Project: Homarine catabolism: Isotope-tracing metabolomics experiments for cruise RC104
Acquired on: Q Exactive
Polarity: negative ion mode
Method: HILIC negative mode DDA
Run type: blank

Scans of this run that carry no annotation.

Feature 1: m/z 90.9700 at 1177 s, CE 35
50.0024:84 64.0180:18 65.0133:11 74.9895:105 90.9701:999

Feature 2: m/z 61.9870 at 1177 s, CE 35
60.9919:6 61.9871:999 61.9952:396

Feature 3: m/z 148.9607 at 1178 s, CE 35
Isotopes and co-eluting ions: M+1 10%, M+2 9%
65.0133:14 74.9925:577 106.0397:71 107.0238:19 122.0348:21 148.9608:999

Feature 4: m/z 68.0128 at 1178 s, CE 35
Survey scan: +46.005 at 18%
50.0024:358 65.9973:30 68.0129:999

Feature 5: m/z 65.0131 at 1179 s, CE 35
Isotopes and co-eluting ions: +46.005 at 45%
64.0054:27 65.0133:999

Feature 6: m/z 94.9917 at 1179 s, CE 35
68.0129:17 76.9688:831 94.9918:999

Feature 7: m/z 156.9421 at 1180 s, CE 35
65.0133:25 74.9926:42 90.9701:999 92.0493:24 93.0527:132 115.0290:26 130.0400:77 156.9428:48

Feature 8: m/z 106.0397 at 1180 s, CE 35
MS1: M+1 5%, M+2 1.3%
64.0180:103 65.0133:141 80.8899:5 102.9220:7 106.0398:999

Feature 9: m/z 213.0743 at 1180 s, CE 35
63.9612:105 64.9690:203 65.9684:16 92.0493:34 93.0527:32 136.0428:27 137.0464:16 141.0006:35 142.0042:50 147.0999:75 149.1156:126 156.0116:15 157.0154:21 213.0780:999

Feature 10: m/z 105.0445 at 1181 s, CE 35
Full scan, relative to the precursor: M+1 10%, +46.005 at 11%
57.9383:12 61.9918:13 64.0181:266 65.0133:71 66.9107:12 66.9688:15 78.0338:15 105.0446:999

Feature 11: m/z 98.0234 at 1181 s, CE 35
66.0085:27 70.0285:30 76.0293:16 95.9791:20 98.0235:999

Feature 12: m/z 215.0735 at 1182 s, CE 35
65.9570:118 66.9648:222 74.9926:43 93.0526:40 142.9963:46 143.9999:42 144.0079:48 147.0999:82 148.9609:377 149.1154:144 174.9403:99 188.9536:45 192.9510:65 215.0736:999

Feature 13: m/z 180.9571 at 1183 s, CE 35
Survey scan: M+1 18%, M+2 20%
74.9926:999 140.9646:458 158.9753:159 180.9573:50

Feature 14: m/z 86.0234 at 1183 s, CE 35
56.0674:46 68.0129:67 69.8023:45 72.8685:55 86.0235:999

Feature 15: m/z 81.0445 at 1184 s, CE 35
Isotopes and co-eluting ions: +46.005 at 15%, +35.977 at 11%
64.0180:47 65.0133:155 72.9126:7 73.9666:7 81.0446:999

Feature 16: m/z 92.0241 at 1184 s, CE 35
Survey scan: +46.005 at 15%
50.0024:52 65.0133:999 92.0242:656

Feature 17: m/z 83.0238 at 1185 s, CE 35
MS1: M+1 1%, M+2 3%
65.0133:13 65.9973:6 83.0238:999

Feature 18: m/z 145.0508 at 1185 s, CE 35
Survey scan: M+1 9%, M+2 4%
56.9086:34 64.0180:42 65.0133:46 76.0023:27 77.0132:87 80.0651:30 90.0347:28 104.0239:35 107.9078:29 118.0399:999 119.0245:27 130.0276:37 145.0509:451

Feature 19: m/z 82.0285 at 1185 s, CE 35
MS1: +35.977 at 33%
55.0176:11 64.0181:64 65.9973:86 66.0085:52 82.0286:999

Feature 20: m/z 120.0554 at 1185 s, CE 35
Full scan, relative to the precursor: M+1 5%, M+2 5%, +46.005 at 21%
55.0840:7 61.9871:25 65.0132:51 65.9973:17 79.0289:37 93.0079:18 94.9918:184 105.0321:17 120.0555:999

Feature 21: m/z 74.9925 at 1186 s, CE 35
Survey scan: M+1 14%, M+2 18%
59.9661:15 74.9925:999

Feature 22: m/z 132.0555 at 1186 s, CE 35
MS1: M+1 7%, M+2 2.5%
50.0023:31 58.0286:24 64.0180:94 65.0133:136 67.0289:696 74.9926:24 77.0132:53 81.0446:219 90.0167:33 91.0289:995 93.0000:46 105.0446:329 106.0399:25 132.0556:999

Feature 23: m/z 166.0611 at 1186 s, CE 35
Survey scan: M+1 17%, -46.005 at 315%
58.0285:33 65.0133:33 67.0290:35 79.9561:999 80.9639:90 81.0445:64 82.0397:82 90.0086:38 97.0395:80 109.0394:45 123.0553:33 124.0504:177 125.0347:41 139.0503:73

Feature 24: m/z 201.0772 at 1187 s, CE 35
61.9872:52 65.0133:91 74.9925:92 76.9901:63 94.9630:48 94.9918:999 120.9711:443 134.9808:154 137.0344:139 160.0503:67 174.0665:176 174.0773:63 174.9736:128 201.0777:188

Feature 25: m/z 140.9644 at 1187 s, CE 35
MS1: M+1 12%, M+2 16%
63.9612:61 74.9926:999 99.0550:31

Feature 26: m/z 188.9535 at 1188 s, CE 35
56.9945:73 65.0133:36 65.9973:27 74.9925:142 82.0398:23 90.9701:57 106.0399:53 132.9833:23 147.0665:60 148.0505:40 148.9609:999 162.0663:38 174.9402:86 188.9537:116

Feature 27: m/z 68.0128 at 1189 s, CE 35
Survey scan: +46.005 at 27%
50.0024:369 65.9973:33 68.0130:999

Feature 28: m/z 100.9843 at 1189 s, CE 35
54.9515:139 56.9946:650 57.0333:153 58.0286:999 60.0654:134 60.9919:286 62.0809:131 63.9170:124 73.8947:124 74.9926:966 80.9719:127

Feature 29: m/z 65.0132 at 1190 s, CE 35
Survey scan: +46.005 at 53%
64.0054:24 64.9690:6 65.0133:999

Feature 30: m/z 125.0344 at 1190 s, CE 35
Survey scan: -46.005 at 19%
65.9973:529 67.0289:977 68.0129:301 70.0947:244 83.0235:230 85.9788:227 102.0862:249 111.9961:225 117.1174:235 125.0345:999

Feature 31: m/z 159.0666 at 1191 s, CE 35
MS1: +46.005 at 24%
65.0133:442 74.9925:802 78.9176:999 78.9577:137 90.9701:291 92.9661:170 93.0527:148 106.0398:790 118.0400:190 118.9408:654 119.0477:125 132.0556:458 136.9516:121 159.0667:660

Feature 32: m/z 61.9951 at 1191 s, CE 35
60.9919:7 61.9872:999 61.9952:407

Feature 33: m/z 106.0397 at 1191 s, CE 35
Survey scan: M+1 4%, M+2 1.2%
64.0180:109 65.0133:153 79.0290:9 106.0398:999

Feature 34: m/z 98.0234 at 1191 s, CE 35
69.9068:22 70.0286:35 87.0745:16 98.0235:999

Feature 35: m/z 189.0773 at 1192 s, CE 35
56.9946:70 65.0133:35 74.9926:150 82.0398:27 90.9701:67 106.0399:49 120.0557:23 147.0668:53 148.0508:30 148.9610:999 149.9617:44 162.0668:36 174.9405:86 189.0774:53

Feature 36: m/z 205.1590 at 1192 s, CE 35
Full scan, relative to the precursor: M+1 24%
56.9945:39 74.9925:14 76.9901:6 82.0398:7 90.9701:16 138.9130:13 148.9608:15 162.0665:8 164.9388:26 166.0530:6 178.0616:8 189.1280:6 190.9185:9 205.1592:999

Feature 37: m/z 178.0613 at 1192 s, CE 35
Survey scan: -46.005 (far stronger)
61.9872:568 65.0132:491 65.9973:513 67.0289:414 68.0130:435 81.0445:469 82.0399:999 109.0396:460 119.0242:709 137.0346:620 137.9397:716 150.0662:389 151.0506:432 178.0612:909

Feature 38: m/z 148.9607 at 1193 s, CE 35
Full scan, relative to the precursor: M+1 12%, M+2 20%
65.0133:28 65.9973:31 74.9926:595 75.9934:26 81.0446:12 106.0399:67 121.0508:13 148.9609:999

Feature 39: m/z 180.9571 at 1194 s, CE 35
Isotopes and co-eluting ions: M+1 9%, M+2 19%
74.9925:999 140.9645:462 158.9753:155 180.9574:49

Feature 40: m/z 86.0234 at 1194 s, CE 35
50.6581:44 55.3468:41 57.6835:43 60.7191:51 61.4621:43 61.7170:53 76.1227:60 86.0235:999

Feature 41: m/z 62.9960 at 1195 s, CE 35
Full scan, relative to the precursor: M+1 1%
62.9961:999

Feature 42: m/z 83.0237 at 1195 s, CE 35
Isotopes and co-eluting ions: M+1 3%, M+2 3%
65.0133:19 83.0238:999

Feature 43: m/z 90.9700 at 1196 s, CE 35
50.0024:79 59.9661:12 63.0049:7 64.0181:15 74.9896:133 90.9701:999

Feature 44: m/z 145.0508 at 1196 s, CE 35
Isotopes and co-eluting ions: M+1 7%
53.9776:27 64.0180:38 64.0690:33 65.0133:115 72.9242:30 77.0133:106 81.0445:34 97.8806:28 118.0399:999 119.0237:31 130.0278:44 145.0509:408

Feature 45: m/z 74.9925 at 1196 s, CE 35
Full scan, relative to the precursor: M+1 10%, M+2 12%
59.9661:19 72.9919:6 74.9925:999

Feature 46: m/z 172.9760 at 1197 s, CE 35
65.0132:68 74.9925:233 90.9701:754 91.0289:57 106.0398:36 119.0238:58 131.0816:51 132.0556:138 132.9832:440 146.0350:127 146.0713:41 154.9475:150 154.9588:999 172.9760:411

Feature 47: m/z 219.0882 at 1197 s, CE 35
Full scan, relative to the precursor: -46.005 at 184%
54.0693:426 72.8754:404 74.9925:842 83.9551:390 97.9727:430 152.9538:999

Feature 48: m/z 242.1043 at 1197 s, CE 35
61.9872:524 74.9926:999 82.0399:155 94.9919:205 160.9563:156 175.9747:169 176.9312:174 195.9192:222 215.0932:242 221.8987:175 228.9053:565 228.9328:159 237.9109:161 242.1039:240

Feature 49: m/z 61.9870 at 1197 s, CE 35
60.9919:8 61.9872:999 61.9952:435

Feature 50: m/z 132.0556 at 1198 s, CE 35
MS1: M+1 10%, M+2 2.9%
50.0024:25 64.0180:67 65.0133:153 67.0289:682 77.0131:37 81.0446:199 90.0336:29 90.8684:21 91.0289:999 93.0003:26 105.0446:278 106.0398:34 130.0400:26 132.0556:843

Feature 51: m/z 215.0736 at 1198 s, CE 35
65.9570:93 66.9648:227 74.9926:45 93.0526:42 142.9964:40 143.9996:46 144.0080:49 147.0998:79 148.9609:362 149.1155:135 174.9403:101 188.9537:40 192.9510:64 215.0736:999

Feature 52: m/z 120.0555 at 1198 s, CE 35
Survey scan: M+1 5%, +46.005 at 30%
61.9871:25 65.0134:38 65.9973:13 72.9097:10 72.9895:9 79.0290:39 93.0084:12 94.9919:182 105.0321:15 111.9410:8 115.0769:8 120.0557:999

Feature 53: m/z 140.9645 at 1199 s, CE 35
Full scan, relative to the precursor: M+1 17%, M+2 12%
63.9612:57 74.9926:999 114.0085:25 140.9645:21

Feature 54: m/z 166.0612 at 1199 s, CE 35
58.0286:34 65.0132:31 67.0289:37 79.9561:999 80.9639:53 81.0445:83 82.0398:81 83.0238:37 97.0395:95 108.0556:38 109.0395:52 121.0057:29 123.0553:49 124.0506:151

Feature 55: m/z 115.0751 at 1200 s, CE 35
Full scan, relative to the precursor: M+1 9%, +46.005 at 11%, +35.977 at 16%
59.0126:51 71.0126:58 71.0490:144 73.0394:211 74.9926:420 76.0753:43 103.0019:35 115.0752:999

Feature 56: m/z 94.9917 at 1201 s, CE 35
58.9707:16 76.9688:800 94.9918:999

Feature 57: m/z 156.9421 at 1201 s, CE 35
74.9926:37 90.9701:999 92.0494:23 93.0527:131 130.0400:58 156.9427:50

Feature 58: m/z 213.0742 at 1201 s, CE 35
63.9612:103 64.9691:212 92.0494:32 93.0527:35 136.0428:28 137.0462:17 141.0006:37 142.0042:46 147.0999:79 148.1123:14 149.1156:119 156.0117:15 157.0153:21 213.0780:999

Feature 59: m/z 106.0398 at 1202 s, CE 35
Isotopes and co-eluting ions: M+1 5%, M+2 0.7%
64.0180:96 65.0133:135 79.0290:7 106.0398:999

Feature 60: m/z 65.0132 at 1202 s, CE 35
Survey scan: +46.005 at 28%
64.0054:22 64.9690:6 65.0132:999

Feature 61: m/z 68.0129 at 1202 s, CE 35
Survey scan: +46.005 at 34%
50.0024:380 65.9974:33 68.0130:999

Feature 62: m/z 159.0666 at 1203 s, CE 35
65.0133:602 74.9926:761 76.9902:176 78.9176:870 78.9578:161 90.9701:286 92.9660:156 106.0399:999 118.0399:282 118.9409:599 119.0477:195 132.0557:639 136.9517:154 159.0667:762

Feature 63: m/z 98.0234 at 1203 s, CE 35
58.9595:16 61.9708:17 64.0223:16 66.0084:16 70.0286:22 98.0235:999

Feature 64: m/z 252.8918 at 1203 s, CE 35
72.9484:45 74.9925:283 90.9700:55 91.8728:43 137.0634:47 156.9424:43 174.9191:42 216.9226:56 219.9055:331 222.9977:44 226.0733:63 232.8957:999 234.9336:78 252.8924:82

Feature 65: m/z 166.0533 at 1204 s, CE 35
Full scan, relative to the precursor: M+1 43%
58.0287:23 67.0289:27 79.9561:467 80.9640:34 81.0446:36 82.0398:44 97.0395:45 107.0239:21 109.0397:25 124.0505:88 125.0349:19 139.0505:27 150.0080:21 166.0536:999

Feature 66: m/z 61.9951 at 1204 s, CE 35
60.9919:8 61.9872:999 61.9952:430

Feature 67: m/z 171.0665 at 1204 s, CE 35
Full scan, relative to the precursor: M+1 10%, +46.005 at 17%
65.0133:456 81.0447:55 89.0133:235 91.0289:47 105.0446:232 106.0397:65 117.0447:56 127.0755:78 129.0448:72 130.0398:199 144.0193:50 144.0556:380 148.9608:41 171.0668:999

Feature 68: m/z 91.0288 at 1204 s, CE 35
50.0024:210 50.9934:19 59.9164:19 59.9660:52 64.0181:54 74.9895:362 91.0289:999

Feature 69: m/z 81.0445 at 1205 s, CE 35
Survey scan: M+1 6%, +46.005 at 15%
53.8988:7 56.0812:8 64.0181:45 65.0133:172 66.9701:8 72.9196:11 72.9546:7 81.0446:999

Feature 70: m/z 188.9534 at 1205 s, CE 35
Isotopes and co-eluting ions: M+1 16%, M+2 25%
56.9946:83 65.0133:26 74.9926:152 82.0397:24 90.9701:63 106.0398:50 120.0556:25 132.9832:27 147.0666:57 148.0506:33 148.9609:999 162.0664:38 174.9404:105 188.9536:104

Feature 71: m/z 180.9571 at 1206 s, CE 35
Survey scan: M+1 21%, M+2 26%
74.9926:999 140.9645:458 158.9753:162 180.9572:41

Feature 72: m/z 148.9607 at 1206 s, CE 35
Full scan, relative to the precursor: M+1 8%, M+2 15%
64.0180:12 65.9973:14 74.9926:600 75.9932:14 81.0446:15 90.9700:13 106.0398:61 107.0239:17 121.0393:13 122.0350:17 148.9609:999

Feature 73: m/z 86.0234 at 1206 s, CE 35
56.1806:40 65.4027:54 69.8937:40 75.6588:49 86.0235:999

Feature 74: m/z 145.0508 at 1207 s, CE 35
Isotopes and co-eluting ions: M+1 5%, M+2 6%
64.0181:57 64.0934:36 65.0132:54 77.0133:96 104.0244:40 118.0399:999 121.9572:28 145.0510:377

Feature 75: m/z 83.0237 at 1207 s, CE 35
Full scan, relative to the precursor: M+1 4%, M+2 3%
65.0133:19 65.9973:6 83.0238:999

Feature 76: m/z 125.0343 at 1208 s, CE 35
58.0286:279 65.9973:484 66.9777:262 67.0290:610 83.0241:394 84.0077:311 125.0347:999

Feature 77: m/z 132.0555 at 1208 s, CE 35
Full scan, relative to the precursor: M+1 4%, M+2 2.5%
50.0024:32 64.0180:65 65.0133:140 67.0289:585 81.0445:175 90.0166:38 90.0336:22 91.0289:999 93.0001:28 105.0446:279 132.0556:877

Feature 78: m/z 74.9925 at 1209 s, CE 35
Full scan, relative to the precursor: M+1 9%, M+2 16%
59.9660:19 72.9919:9 74.9925:999

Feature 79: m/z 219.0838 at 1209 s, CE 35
55.0476:442 66.9374:492 74.9925:540 82.0398:509 128.1191:563 152.9536:999 179.9796:563 184.7919:518

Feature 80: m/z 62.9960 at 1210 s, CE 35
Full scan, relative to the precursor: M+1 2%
60.9919:6 62.9961:999

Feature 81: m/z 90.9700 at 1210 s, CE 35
50.0024:86 59.9660:14 64.0180:17 74.9895:129 90.9701:999

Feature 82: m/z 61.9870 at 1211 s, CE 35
60.9919:7 61.9872:999 61.9952:418

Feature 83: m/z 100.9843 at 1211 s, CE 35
56.9946:999 57.0334:204 58.0286:808 60.9919:509 64.0806:150 72.9102:139 74.9925:890 76.0503:152

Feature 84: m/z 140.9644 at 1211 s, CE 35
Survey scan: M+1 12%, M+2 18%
63.9612:59 74.9925:999 99.0553:23 140.9646:21

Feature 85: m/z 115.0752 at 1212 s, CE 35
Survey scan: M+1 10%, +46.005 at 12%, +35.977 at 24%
59.0127:83 61.0887:37 61.9132:35 71.0126:69 71.0490:127 73.0395:280 74.9926:427 89.0134:70 100.0397:40 108.0956:35 115.0753:999

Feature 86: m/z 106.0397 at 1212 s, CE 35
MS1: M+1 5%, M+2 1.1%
64.0180:110 65.0133:140 79.0289:8 106.0398:999

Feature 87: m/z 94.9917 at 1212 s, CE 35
58.9707:21 76.9688:914 94.9918:999

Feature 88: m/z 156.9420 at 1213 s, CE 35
65.0133:24 74.9925:38 90.9701:999 92.0493:25 93.0526:132 130.0399:63 156.9427:52

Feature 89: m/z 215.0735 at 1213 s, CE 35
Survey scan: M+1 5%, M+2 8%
65.9570:113 66.9648:245 74.9926:46 93.0527:37 142.9964:39 143.9999:44 144.0080:43 147.0998:95 148.9609:364 149.1155:137 174.9405:81 188.9539:39 192.9510:67 215.0736:999

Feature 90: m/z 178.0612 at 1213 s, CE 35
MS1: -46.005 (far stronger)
61.9872:846 65.0133:388 65.9973:793 81.0445:374 82.0398:641 109.0396:442 119.0238:738 136.0506:826 137.0347:360 137.9397:881 151.0503:765 151.0618:426 160.0508:397 178.0615:999

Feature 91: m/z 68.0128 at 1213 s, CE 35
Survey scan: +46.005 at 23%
50.0024:379 65.9973:35 68.0129:999
